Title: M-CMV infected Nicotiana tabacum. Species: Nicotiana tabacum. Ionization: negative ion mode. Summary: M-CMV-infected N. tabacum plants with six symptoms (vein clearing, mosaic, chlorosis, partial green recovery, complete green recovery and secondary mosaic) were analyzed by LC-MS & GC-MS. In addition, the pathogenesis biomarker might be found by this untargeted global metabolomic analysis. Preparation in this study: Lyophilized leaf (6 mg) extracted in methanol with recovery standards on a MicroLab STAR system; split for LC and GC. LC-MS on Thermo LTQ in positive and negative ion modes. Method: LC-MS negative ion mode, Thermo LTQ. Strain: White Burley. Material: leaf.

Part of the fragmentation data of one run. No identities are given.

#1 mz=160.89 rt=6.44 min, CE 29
>50%:
130.86	116.91	132.92
15-50%:
96.86	100.79	72.72	160.92	88.76	112.89	58.82	142.92
<15%:
84.76	129.82	82.74	114.87	98.68	128.88	70.66	80.90	86.58	131.76	102.73	127.71	117.93	115.99	124.93	142.24	143.88	140.98

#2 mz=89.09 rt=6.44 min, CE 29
>50%:
88.84
<15%:
87.98

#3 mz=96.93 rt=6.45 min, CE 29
>50%:
96.82
<15%:
52.70

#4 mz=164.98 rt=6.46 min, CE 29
>50%:
136.91	148.95	132.95	101.78	120.81	146.88	92.81	136.12
15-50%:
73.66	164.89	100.85	74.82	86.71	119.88	99.85	102.81	119.03	148.24
<15%:
133.98	75.80	132.04	137.93	145.97	104.86	149.99	91.91	84.03	60.85	134.88	59.92	114.86	103.73	117.85	70.78	121.80	84.77

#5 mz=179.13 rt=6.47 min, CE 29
>50%:
160.90
15-50%:
142.74	134.71	118.86	88.67
<15%:
112.79	86.60	130.93	158.91	106.78	148.92	116.98	100.92	140.82	149.90	178.83	147.08	147.98

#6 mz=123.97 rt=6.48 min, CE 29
>50%:
61.70	79.59
15-50%:
123.84	104.97
<15%:
103.84	92.73	105.84	59.79	91.83

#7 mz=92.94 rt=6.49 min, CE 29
>50%:
92.77
<15%:
91.80

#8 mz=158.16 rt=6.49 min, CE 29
>50%:
158.02
<15%:
112.86	114.74	111.69	138.88	126.85	96.94	141.06	114.07	128.85	142.01

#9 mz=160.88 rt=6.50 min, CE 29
>50%:
130.86	116.91	132.92
15-50%:
100.85	88.73	142.76	160.86	72.79	96.84	112.87
<15%:
84.93	58.72	82.83	130.09	98.70	131.81	114.89	116.21	128.87	124.59	80.95	86.89	102.81	74.75	140.92	70.89	118.00	121.01	94.77

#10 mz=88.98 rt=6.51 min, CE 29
>50%:
88.75
<15%:
87.76

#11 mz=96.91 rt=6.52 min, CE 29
>50%:
96.75
<15%:
52.72

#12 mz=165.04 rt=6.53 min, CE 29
>50%:
136.89	101.91	148.77	132.74	120.94
15-50%:
92.88	146.90	164.92	100.81	135.95	134.00	102.85	74.99	73.92	120.02
<15%:
86.82	99.85	121.96	131.88	91.83	145.84	60.81	59.88	118.96	149.77	83.74	114.74	134.86	138.02	116.93	161.88	87.97	90.89	70.78	104.05	115.80
